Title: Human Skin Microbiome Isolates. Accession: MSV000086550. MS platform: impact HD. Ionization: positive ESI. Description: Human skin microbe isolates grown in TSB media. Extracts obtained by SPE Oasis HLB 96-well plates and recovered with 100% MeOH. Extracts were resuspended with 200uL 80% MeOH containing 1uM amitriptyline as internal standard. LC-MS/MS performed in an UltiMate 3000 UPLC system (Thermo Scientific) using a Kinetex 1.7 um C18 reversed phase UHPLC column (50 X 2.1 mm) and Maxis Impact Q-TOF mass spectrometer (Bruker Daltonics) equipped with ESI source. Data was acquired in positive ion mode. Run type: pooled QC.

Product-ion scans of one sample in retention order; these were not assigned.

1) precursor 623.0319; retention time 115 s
125.9658 40
269.9229 59
274.9198 37
287.9364 44
289.9315 95
290.9160 48
291.9274 46
309.9397 39
311.9369 42
329.9478 42
331.9442 133
333.9401 40
351.9517 96
353.9476 47
373.9570 49
393.9637 258
395.9594 45
413.9707 153
415.9662 151
455.9828 216
457.9786 61
475.9901 238
477.9854 392
478.9816 36
540.0038 999
541.0054 86
558.0152 341
623.0316 822

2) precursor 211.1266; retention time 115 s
70.0317 416
72.0113 34
86.0658 202
92.9893 72
98.0307 409
98.0674 59
104.9843 128
110.0324 60
111.9990 105
112.9641 44
112.9895 33
114.0642 260
116.9871 58
121.0066 34
122.0575 35
122.9985 209
124.0850 35
125.0475 35
127.0598 84
130.9761 67
134.9978 115
138.1032 613
140.1183 47
150.9460 37
153.0421 81
154.0506 999
155.0550 65
155.1321 177
156.0605 36
164.9645 40
167.0950 46
167.1322 63
183.1281 246
194.0984 78
209.1103 35
211.1252 557

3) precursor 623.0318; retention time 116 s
269.9232 44
287.9353 40
289.9312 72
290.9156 49
291.9268 35
311.9355 34
329.9480 37
331.9447 127
333.9400 39
349.9557 38
351.9510 95
352.9361 35
353.9470 49
373.9567 40
393.9644 259
395.9586 37
413.9715 149
415.9660 129
455.9831 200
457.9791 57
475.9894 237
477.9854 385
478.9822 40
540.0045 999
541.0068 95
558.0154 328
623.0320 827

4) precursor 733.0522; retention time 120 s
112.9649 17
115.0091 85
116.0151 14
130.9760 312
132.9824 19
148.9881 226
167.0007 121
223.0367 16
367.0068 14
376.7078 20
377.0091 353
378.0098 19
386.0127 83
397.0194 34
602.0173 90
622.0287 819
623.0279 94
624.0320 22
641.0057 68
641.5058 14
644.0107 999
645.0126 82
646.0254 17
697.9960 18
698.9894 14

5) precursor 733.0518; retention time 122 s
112.9637 31
115.0091 114
118.9764 16
130.9758 350
134.9709 16
148.9884 229
150.9857 28
167.0011 105
168.0073 12
223.0313 25
347.9893 13
376.7114 29
377.0096 581
378.0089 22
379.0020 17
386.0141 70
397.0215 64
461.9319 14
602.0218 96
603.0272 16
621.9501 17
622.0288 999
623.0312 147
624.0396 25
641.0005 20
644.0117 922
645.0115 122
646.0192 25
677.9849 15
679.9968 14
697.9787 12

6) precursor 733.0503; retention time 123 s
112.9624 20
115.0090 51
130.9766 331
131.9807 21
134.9720 15
148.9892 240
167.0013 90
223.0294 14
376.6847 26
377.0086 391
377.1864 13
378.0057 12
386.0140 128
397.0193 48
602.0284 86
622.0292 724
623.0331 95
624.0292 29
641.0072 22
641.5117 14
644.0111 999
645.0152 147
677.9905 24
698.0063 24

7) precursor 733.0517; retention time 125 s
115.0085 105
116.9619 13
130.9756 284
131.9799 18
148.9886 241
167.0010 116
223.0327 30
348.9900 16
376.7003 26
377.0076 455
386.0140 132
397.0193 42
540.0108 17
582.0073 15
602.0217 80
603.0320 16
604.0256 16
622.0291 882
623.0268 164
624.0306 30
641.0084 30
643.9367 19
644.0106 999
645.0153 123
646.0159 15
657.9791 16
677.9792 15
697.9918 28

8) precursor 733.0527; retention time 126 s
112.9638 29
115.0089 91
130.9760 425
148.9893 248
167.0006 86
168.9990 18
185.0114 17
223.0317 29
279.7570 20
339.9889 15
367.0059 15
376.7146 20
377.0082 539
378.0071 31
386.0141 141
388.0099 24
397.0170 76
582.0204 16
602.0232 99
622.0297 885
623.0299 140
624.0325 40
641.0003 34
641.5035 17
644.0115 999
645.0118 103
698.0043 24

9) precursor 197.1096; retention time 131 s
70.0315 409
72.0475 122
72.9037 55
92.9895 50
98.0306 286
98.9469 154
100.0472 93
116.9567 53
120.9817 46
124.0854 580
124.9923 135
126.0519 38
132.9327 130
136.9935 71
137.0472 92
141.1145 129
142.9300 41
150.9462 90
153.0434 188
154.0513 999
155.0048 59
155.0568 58
169.1111 295
170.1123 41
180.0821 69
197.1088 265

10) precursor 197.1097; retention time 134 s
70.0315 551
72.0461 112
72.9042 93
98.0297 468
98.9446 116
100.0472 135
111.9992 98
116.9598 92
124.0854 620
124.9924 163
125.0472 52
126.0553 59
130.9762 49
132.9333 128
136.9946 132
137.0481 102
140.9880 37
141.1146 168
142.9314 52
150.9459 272
153.0427 232
154.0515 999
155.0096 48
155.0556 74
155.9488 35
165.0113 40
169.1114 325
195.0947 54
197.1101 450

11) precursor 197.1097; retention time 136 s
70.0316 499
70.9247 42
72.0480 71
72.9048 44
80.9594 28
82.9491 31
83.9841 30
92.9914 79
98.0306 280
98.9461 193
100.0466 122
111.9991 87
112.9619 34
114.9211 55
116.9588 70
120.9779 30
124.0860 354
124.9930 101
126.0526 93
128.9858 34
132.9335 187
136.9957 52
137.0458 69
141.1148 112
146.9992 29
148.9900 30
150.9469 126
153.0434 237
154.0513 999
155.0533 66
165.0139 37
169.1126 240
170.1144 44
180.0802 36
197.1088 267

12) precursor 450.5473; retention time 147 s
98.9456 117
112.9650 175
130.9770 999
148.9879 745
167.0013 379
177.9704 105
187.0079 565
191.0093 93
205.0201 888
223.0313 257
279.0609 108
377.0155 109

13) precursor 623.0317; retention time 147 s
125.9662 43
269.9246 44
287.9350 50
289.9303 74
290.9160 38
291.9267 46
311.9362 39
329.9471 39
331.9437 123
333.9401 41
349.9552 36
351.9511 96
353.9463 47
373.9559 42
393.9632 257
395.9601 49
413.9715 154
415.9665 141
455.9825 201
457.9789 69
475.9889 238
477.9858 398
478.9841 44
540.0038 999
541.0061 82
558.0153 344
623.0314 812

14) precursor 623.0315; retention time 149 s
125.9663 39
269.9229 51
287.9355 46
289.9315 76
290.9148 46
291.9265 43
311.9378 39
329.9479 48
331.9442 126
333.9393 47
351.9515 96
353.9456 54
373.9559 49
393.9632 235
395.9579 45
413.9707 144
415.9659 145
455.9827 224
457.9778 70
475.9896 247
477.9848 405
478.9820 35
540.0040 999
541.0058 87
558.0140 351
623.0312 851

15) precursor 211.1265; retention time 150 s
70.0316 575
72.0121 68
86.0658 172
92.9907 104
98.0313 505
98.9481 48
104.9858 144
110.0312 136
112.0017 61
114.0635 310
116.9877 127
120.9287 44
121.0068 54
122.9967 296
125.0447 47
126.0531 57
127.0603 61
130.9769 82
132.9364 48
134.9989 133
137.0466 67
138.1032 750
139.1062 49
140.1179 48
146.9994 53
148.9881 55
153.0423 154
154.0511 999
155.0546 96
155.1309 153
166.0996 64
183.1293 378
186.0359 100
194.0980 119
209.1103 44
211.1263 806

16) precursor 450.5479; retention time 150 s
110.0435 100
112.9622 131
130.9762 777
148.9884 916
166.9573 151
167.0007 248
184.9691 125
187.0116 442
188.0111 179
205.0202 999
209.0151 106
223.0324 651
245.1087 106
377.0046 178

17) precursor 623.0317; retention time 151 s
269.9232 51
287.9344 46
289.9312 75
290.9149 48
291.9265 39
329.9477 39
331.9435 146
333.9409 38
351.9512 87
353.9454 45
373.9557 44
393.9633 256
395.9600 44
413.9699 148
415.9661 146
455.9820 197
457.9795 64
475.9895 230
477.9851 395
540.0035 999
541.0062 102
558.0145 341
623.0316 878

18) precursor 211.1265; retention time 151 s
70.0323 690
72.0105 100
82.9502 43
86.0662 156
90.9171 39
92.9898 89
98.0302 453
98.9455 72
104.9857 78
110.0345 50
111.9999 118
112.9647 44
114.0650 475
116.9866 62
121.0087 48
122.9976 240
126.0491 50
127.0605 88
130.9764 107
132.9828 64
134.9987 219
137.0510 43
138.0305 52
138.1037 765
139.1063 75
148.9860 79
153.0410 273
154.0511 999
155.0568 55
155.1335 255
166.1007 59
167.1364 63
183.1295 488
194.0977 155
197.1153 68
211.1252 902

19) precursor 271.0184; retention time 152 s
65.0044 64
80.0176 31
92.0194 534
93.0224 20
96.0149 13
108.0163 999
109.0196 57
110.0323 74
116.0005 120
130.9768 14
148.9881 12
155.9887 666
156.9913 29
157.9853 25
177.9527 17
271.0170 14

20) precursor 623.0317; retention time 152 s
269.9232 44
287.9351 43
289.9313 74
290.9148 43
291.9270 49
329.9473 47
331.9448 125
333.9386 43
351.9511 90
353.9471 51
373.9556 49
393.9630 224
395.9612 51
413.9699 154
415.9659 140
455.9826 199
457.9774 67
475.9890 224
477.9850 394
540.0039 999
541.0060 84
558.0142 344
623.0311 949

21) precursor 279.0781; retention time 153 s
65.0050 20
80.0178 17
92.0193 261
93.0250 27
95.0307 58
96.0132 10
107.0319 36
108.0162 608
109.0196 30
110.0321 29
122.0449 91
123.0523 34
124.0607 999
125.0450 32
125.0640 51
130.9766 11
148.9897 11
155.9887 484
156.9923 21
157.9862 18
186.0130 320
187.0155 17
188.0110 11
196.0657 12
204.0253 610
205.0275 38
206.0227 16
213.0955 230
214.0988 26
279.0775 117

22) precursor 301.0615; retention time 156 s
124.0620 67
130.9771 68
145.0354 183
146.0455 77
155.9885 51
156.9940 61
164.9642 109
204.0248 68
206.9758 67
207.9952 62
209.0396 77
226.0094 119
279.0803 47
301.0614 999

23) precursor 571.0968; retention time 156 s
124.0614 13
146.0456 10
155.9886 32
186.0138 10
204.0268 33
226.0090 21
279.0785 105
280.0795 16
293.0011 160
294.0027 20
294.9980 10
301.0609 999
302.0638 163
303.0581 57
319.0721 13
326.9784 14
344.9900 38
363.0006 49
371.0583 19

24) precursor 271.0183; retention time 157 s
65.0047 48
68.0162 13
80.0175 26
92.0192 501
93.0227 27
96.0148 12
108.0164 999
109.0198 45
110.0322 62
116.0005 123
155.9887 622
156.9925 25
157.9854 21
177.9532 19
271.0186 14

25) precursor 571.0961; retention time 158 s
124.0605 16
146.0455 13
155.9887 37
186.0139 11
204.0258 37
226.0092 28
279.0773 105
280.0811 18
293.0010 161
294.0035 26
294.9960 14
301.0612 999
302.0640 181
303.0603 60
308.9667 13
311.0132 12
319.0730 11
326.9785 14
344.9921 33
363.0016 36
371.0615 11

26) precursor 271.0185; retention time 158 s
65.0051 50
68.0152 11
80.0173 34
92.0195 561
93.0222 26
96.0154 18
108.0164 999
109.0199 47
110.0321 68
116.0007 132
130.9765 11
155.9886 627
156.9913 28
157.9856 17
177.9533 15
271.0182 18

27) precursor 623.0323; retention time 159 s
269.9232 46
287.9344 42
289.9308 66
290.9152 46
291.9259 44
331.9436 112
351.9510 83
353.9466 43
393.9639 213
395.9584 41
413.9719 140
415.9667 133
455.9825 187
457.9795 61
475.9903 211
477.9854 380
540.0040 999
541.0062 96
558.0153 343
623.0322 947

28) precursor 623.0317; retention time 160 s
125.9658 40
269.9227 44
287.9352 40
289.9311 66
290.9154 42
291.9265 44
311.9345 40
331.9437 117
333.9408 43
351.9516 84
353.9474 48
373.9564 39
393.9637 235
395.9600 41
411.9736 37
413.9699 160
415.9662 150
455.9828 201
457.9786 68
475.9895 225
477.9853 395
540.0040 999
541.0060 94
558.0150 354
623.0312 861

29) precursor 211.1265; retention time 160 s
69.0360 91
70.0316 682
72.0126 55
86.0658 220
86.9716 40
92.9906 199
98.0301 414
104.9841 140
111.9987 102
114.0639 318
116.9866 47
122.9969 230
124.0884 40
125.0436 40
126.0545 57
127.0601 53
130.9784 50
132.9816 48
134.9977 169
137.0464 52
138.1036 767
139.1061 47
143.0053 62
148.9890 42
149.0132 50
153.0441 201
154.0507 999
155.0584 71
155.1315 227
161.0186 58
166.1022 69
167.1330 59
183.1285 429
211.1266 777

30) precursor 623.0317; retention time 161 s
125.9662 44
269.9227 53
287.9343 44
289.9310 82
290.9156 50
291.9272 50
311.9370 45
329.9480 48
331.9432 141
333.9403 44
351.9517 91
353.9464 50
373.9572 48
393.9633 247
395.9589 40
413.9706 150
415.9667 140
455.9825 227
457.9802 70
475.9896 251
477.9846 408
478.9832 37
540.0037 999
541.0061 84
558.0148 328
623.0312 864

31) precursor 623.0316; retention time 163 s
125.9655 38
269.9231 45
274.9182 34
287.9358 50
289.9311 77
290.9146 50
291.9264 39
309.9402 35
311.9369 35
329.9474 41
331.9440 123
333.9387 38
351.9521 87
353.9465 49
373.9564 48
393.9633 229
395.9585 40
413.9704 147
415.9660 134
455.9828 205
457.9772 62
475.9898 224
477.9854 383
478.9839 35
540.0038 999
541.0060 97
558.0148 318
623.0317 770

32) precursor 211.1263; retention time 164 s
70.0319 690
72.0110 63
78.9641 40
86.0657 361
96.0513 54
98.0308 664
99.0610 44
104.9844 90
110.0333 79
112.0012 103
112.9633 52
114.0312 47
114.0649 428
116.9853 62
122.9969 187
125.0443 64
127.0614 150
130.9750 120
132.9818 47
134.9995 231
137.0135 52
138.1038 880
139.1083 45
153.0436 287
154.0507 999
155.0571 77
155.1324 105
166.1003 89
183.1283 399
194.0955 60
209.1133 87
211.1255 751

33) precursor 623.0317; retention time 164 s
269.9240 44
287.9363 46
289.9313 78
290.9157 45
291.9261 38
309.9399 39
329.9489 41
331.9443 140
333.9393 43
351.9512 93
353.9465 47
373.9567 46
391.9689 44
393.9642 248
395.9591 50
413.9703 155
415.9677 141
455.9835 222
457.9791 72
475.9893 251
477.9857 378
478.9822 37
540.0038 999
541.0067 96
558.0145 337
623.0312 868

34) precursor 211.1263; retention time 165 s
70.0315 546
72.0115 117
82.9474 48
83.9837 42
86.0654 289
92.9905 131
96.0509 47
98.0304 761
104.9855 44
110.0318 72
112.0009 105
114.0641 423
116.9852 42
122.9961 70
124.0857 64
126.0534 52
127.0602 75
130.9783 71
134.9997 123
138.1033 817
139.1073 66
148.9887 64
153.0431 258
154.0511 969
155.0596 64
155.1309 188
166.1003 112
167.0029 66
183.1276 351
194.0996 81
209.1114 74
211.1259 999

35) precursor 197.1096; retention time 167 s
70.0317 390
70.9245 43
72.0485 142
98.0307 429
98.9460 114
99.0344 41
100.0470 117
109.0623 40
111.9997 109
114.9192 68
116.9593 76
120.9810 55
122.9951 52
124.0858 447
124.9924 113
132.9332 203
136.0205 38
141.1159 140
147.0004 43
149.0869 41
150.9447 74
153.0434 136
154.0504 999
155.0059 87
155.0549 114
155.9532 40
169.1120 264
173.9592 39
180.0818 49
197.1080 488

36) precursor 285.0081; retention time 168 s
65.0047 45
68.0160 12
80.0176 27
92.0193 503
93.0227 28
96.0155 11
108.0163 999
109.0194 59
110.0322 67
129.9912 96
130.9765 14
131.9885 31
155.9887 744
156.9916 39
157.9856 25
184.0540 14

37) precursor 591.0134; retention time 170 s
108.0167 56
155.9885 265
156.9925 24
285.0089 135
286.0106 12
287.0060 36
306.9911 999
307.9942 129
308.9883 330
309.9920 27
322.9569 34
324.9561 16
325.0014 28
326.9996 14
340.9706 37
342.9661 20
358.9800 98
359.9813 14
360.9769 40
376.9913 134
377.9897 18
378.9893 65

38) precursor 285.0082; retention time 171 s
65.0049 57
68.0159 15
80.0178 26
92.0194 496
93.0229 31
96.0156 12
108.0164 999
109.0198 54
110.0325 62
129.9915 104
130.9770 12
131.9884 26
155.9888 672
156.9917 31
157.9854 20
184.0540 15

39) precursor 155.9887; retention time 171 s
65.0040 149
74.9762 69
80.0158 66
82.9486 104
83.9832 348
92.0198 247
92.9900 999
98.9488 79
98.9902 116
101.9968 61
103.0263 71
108.0175 79
112.0003 122
112.9645 156
116.9609 57
121.0050 56
130.0396 267
130.9758 79
131.0440 69
132.9339 76
148.9896 115

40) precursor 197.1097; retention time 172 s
70.0324 414
72.0478 224
72.9048 83
98.0313 313
98.9469 129
100.0466 159
106.9779 46
111.9991 44
114.9203 51
124.0856 367
124.9943 107
125.0452 50
132.9332 195
134.9692 36
136.9916 47
141.1140 117
142.9274 48
145.0534 37
150.9463 68
152.0838 78
153.0433 64
154.0508 999
155.0564 59
155.9517 37
169.1117 299
173.9610 40
180.0800 45
197.1094 343
